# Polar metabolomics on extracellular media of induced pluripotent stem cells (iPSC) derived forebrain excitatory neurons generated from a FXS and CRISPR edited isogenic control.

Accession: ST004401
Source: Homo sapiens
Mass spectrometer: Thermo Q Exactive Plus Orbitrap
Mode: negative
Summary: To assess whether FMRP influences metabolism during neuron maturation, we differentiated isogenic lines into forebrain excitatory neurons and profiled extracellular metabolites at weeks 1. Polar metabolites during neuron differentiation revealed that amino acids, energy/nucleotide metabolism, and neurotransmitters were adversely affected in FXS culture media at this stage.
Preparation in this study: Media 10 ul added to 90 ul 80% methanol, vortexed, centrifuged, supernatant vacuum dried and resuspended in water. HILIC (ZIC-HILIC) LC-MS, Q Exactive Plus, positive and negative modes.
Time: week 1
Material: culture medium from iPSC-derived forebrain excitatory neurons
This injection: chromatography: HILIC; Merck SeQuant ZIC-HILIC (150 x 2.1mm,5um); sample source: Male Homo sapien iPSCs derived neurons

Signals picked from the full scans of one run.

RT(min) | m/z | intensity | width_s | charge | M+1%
9.31 | 190.017 | 1.1e5 | 25 | - | -
9.31 | 173.957 | 4.6e4 | 31 | - | -
9.31 | 122.966 | 4.4e4 | 35 | - | -
9.31 | 104.024 | 4.4e4 | 6 | - | -
9.31 | 187.073 | 4.0e4 | 12 | - | -
9.31 | 140.965 | 3.7e4 | 26 | - | -
9.31 | 250.012 | 3.5e4 | 24 | - | -
9.31 | 122.071 | 3.1e4 | 6 | - | -
9.34 | 90.970 | 3.0e5 | 39 | - | -
9.34 | 154.946 | 1.6e5 | 32 | - | -
9.34 | 72.992 | 9.9e4 | 7 | - | -
9.34 | 296.038 | 8.5e4 | 17 | - | -
9.34 | 172.070 | 4.0e4 | 15 | - | -
9.34 | 78.966 | 3.7e4 | 41 | - | -
9.34 | 262.908 | 3.6e4 | 22 | - | -
9.34 | 196.072 | 3.1e4 | 7 | - | -
9.34 | 126.019 | 3.0e4 | 9 | - | -
9.36 | 112.984 | 3.2e4 | 19 | - | -
9.38 | 90.932 | 4.1e4 | 55 | - | -
9.41 | 71.012 | 1.2e5 | 9 | - | -
9.43 | 392.132 | 2.1e5 | 12 | 1 | 15
9.43 | 278.013 | 1.7e5 | 9 | 1 | 4
9.43 | 370.087 | 9.4e4 | 12 | 1 | 19
9.43 | 113.043 | 3.5e4 | 23 | - | -
9.46 | 154.995 | 9.7e4 | 38 | - | -
9.46 | 134.071 | 5.2e4 | 7 | - | -
9.46 | 260.999 | 4.0e4 | 10 | - | -
9.46 | 406.903 | 3.2e4 | 7 | 1 | 18
9.46 | 168.975 | 3.0e4 | 6 | - | -
9.48 | 120.011 | 5.1e4 | 13 | - | -
9.48 | 76.003 | 3.7e4 | 13 | - | -
9.48 | 84.019 | 3.1e4 | 6 | - | -
9.49 | 247.031 | 7.7e4 | 12 | - | -
9.51 | 111.019 | 1.9e5 | 6 | - | -
9.51 | 321.094 | 1.0e5 | 13 | - | -
9.51 | 145.013 | 6.9e4 | 33 | - | -
9.51 | 229.084 | 5.2e4 | 4 | - | -
9.51 | 256.031 | 4.8e4 | 5 | - | -
9.51 | 455.042 | 4.5e4 | 11 | 1 | 14
9.51 | 140.071 | 3.8e4 | 44 | - | -
